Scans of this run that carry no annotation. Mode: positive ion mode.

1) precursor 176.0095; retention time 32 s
strong (>30%): 95.0095 104.0137
medium (5-30%): 86.0037 86.9933 90.9714 105.0123 116.0060 117.0072 125.0096 151.0047
weak (<5%): 125.0640

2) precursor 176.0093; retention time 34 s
strong (>30%): 86.0023 95.0082
medium (5-30%): 76.9973 78.9845 86.9939 96.0005 104.0115 107.9769 107.9916 116.0065 116.1231 116.9948 118.8848 119.8676 119.9226 120.9603 125.0101 134.9386 146.0085
weak (<5%): 83.9769

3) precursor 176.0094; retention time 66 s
strong (>30%): 95.0090 104.0137 116.0051
medium (5-30%): 77.9909 86.0021 86.9941 94.9357 96.0054 97.9911 117.9993 118.9903 120.0005 125.0148 149.0020 152.9888

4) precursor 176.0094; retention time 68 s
strong (>30%): 86.0037 95.0098 104.0142
medium (5-30%): 86.9956 94.9558 96.0009 103.9961 109.9938 111.1115 115.8797 116.0061 125.0104 137.0070 146.0083

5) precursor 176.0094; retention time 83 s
strong (>30%): 95.0092 104.0154
medium (5-30%): 79.0228 86.0042 92.9855 96.0045 97.0039 99.0008 102.9469 108.9894 110.0595 116.0054 125.0044 126.0003 137.0089 147.0046

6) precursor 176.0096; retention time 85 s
strong (>30%): 86.0041 95.0091 104.0140 116.0059
medium (5-30%): 76.9962 77.9878 87.0016 95.9971 105.0115 106.9969 139.0178 146.0071

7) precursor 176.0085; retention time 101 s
strong (>30%): 86.0029 86.9930 95.0101 104.0136
medium (5-30%): 77.9929 94.9851 102.9520 107.0021 109.9852 116.0044 118.9471 125.0116 146.0110

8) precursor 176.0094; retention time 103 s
strong (>30%): 95.0097 116.0056
medium (5-30%): 76.9972 85.9733 86.0019 86.9610 86.9912 95.9974 99.0022 104.0141 125.0138 146.0108
weak (<5%): 86.0583 97.0023 99.9758 102.9520 105.0159 118.9472

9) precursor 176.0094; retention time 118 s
strong (>30%): 95.0092 104.0148 116.0074
medium (5-30%): 76.9995 77.9885 86.0034 86.9922 95.9987 125.0106 146.0093 159.1022
weak (<5%): 97.0067 101.9126 136.9595

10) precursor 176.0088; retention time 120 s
strong (>30%): 86.0028 95.0102 104.0137 116.0042
medium (5-30%): 76.9990 86.9973 94.9801 96.0014 107.9922 115.8668 125.0120 126.0089 131.0794 146.0085

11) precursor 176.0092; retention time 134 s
strong (>30%): 86.0044 95.0087 104.0125 116.0046
medium (5-30%): 79.0223 85.9367 86.1043 86.9914 87.0524 94.9881 95.9921 96.0117 97.9970 100.9345 101.0101 105.0114 106.9994 107.9905 109.9865 146.0142

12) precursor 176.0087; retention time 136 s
strong (>30%): 95.0087 104.0153
medium (5-30%): 86.0017 86.9926 94.9786 95.9996 103.9942 107.0011 116.0059 116.0786 125.0126 126.0060 129.0078 137.0022
weak (<5%): 76.9981 77.9852 116.9930

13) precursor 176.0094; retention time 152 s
strong (>30%): 86.0026 95.0085 104.0157 116.0082
medium (5-30%): 77.9900 86.9957 96.0049 105.0147 107.0040 107.1173 114.0211 116.9977 118.0020 125.0118 146.0071 170.9587
weak (<5%): 134.9408

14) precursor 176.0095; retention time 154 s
strong (>30%): 95.0099 104.0148 116.0053 125.0110
medium (5-30%): 86.0058 86.9919 105.0095 106.9894 107.9924 109.0339 129.0056 146.0083
weak (<5%): 96.0930 103.9755 108.9468 119.9560

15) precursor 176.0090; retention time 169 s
strong (>30%): 86.0042 95.0091 104.0146 116.0045
medium (5-30%): 77.0012 77.9718 77.9892 86.1196 86.9928 96.9986 100.1135 107.0069 119.9974 125.0097 126.0128 146.0085

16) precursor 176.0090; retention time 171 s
strong (>30%): 95.0086 104.0162 116.0054
medium (5-30%): 76.9978 77.9869 85.9246 86.0062 102.9524 104.9934 107.9852 109.9884 116.1452 125.0107 137.0100 137.1529

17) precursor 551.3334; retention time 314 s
strong (>30%): 249.0669 305.1333 361.1938 417.2552 473.3193
medium (5-30%): 147.1130 252.1587 362.1943 418.2585 473.2502 474.3268
weak (<5%): 202.0930

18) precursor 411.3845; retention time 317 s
strong (>30%): 109.1013
medium (5-30%): 211.0405 336.3614 407.6818

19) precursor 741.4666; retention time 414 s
strong (>30%): 383.1425 439.2075 495.2731 551.3364 607.3990 663.4611 664.4646
medium (5-30%): 251.0480 327.0818 384.1506 439.1508 440.2103 496.2746 552.3376 608.4001 664.4052 665.4742
weak (<5%): 147.1174

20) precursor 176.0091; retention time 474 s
strong (>30%): 95.0085 104.0130 116.0057
medium (5-30%): 86.0030 86.9931 96.0001 107.0014 125.0119 146.0063

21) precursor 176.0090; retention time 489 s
strong (>30%): 86.0027 95.0081 104.0123
medium (5-30%): 86.9919 95.9971 116.0037 125.0090
weak (<5%): 87.9292 106.9966

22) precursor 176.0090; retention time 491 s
strong (>30%): 86.0014 95.0088 104.0143 116.0055
medium (5-30%): 76.9999 95.9995 125.0101 146.0082

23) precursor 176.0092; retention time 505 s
strong (>30%): 86.0016 95.0090 104.0138
medium (5-30%): 86.9927 116.0049
weak (<5%): 78.9773 96.0083 108.1029 117.9983 125.0098 146.0075

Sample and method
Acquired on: Maxis II HD Bruker q-TOF
Preparation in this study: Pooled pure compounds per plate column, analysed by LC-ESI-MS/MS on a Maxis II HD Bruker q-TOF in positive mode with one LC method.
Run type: standard
Dataset: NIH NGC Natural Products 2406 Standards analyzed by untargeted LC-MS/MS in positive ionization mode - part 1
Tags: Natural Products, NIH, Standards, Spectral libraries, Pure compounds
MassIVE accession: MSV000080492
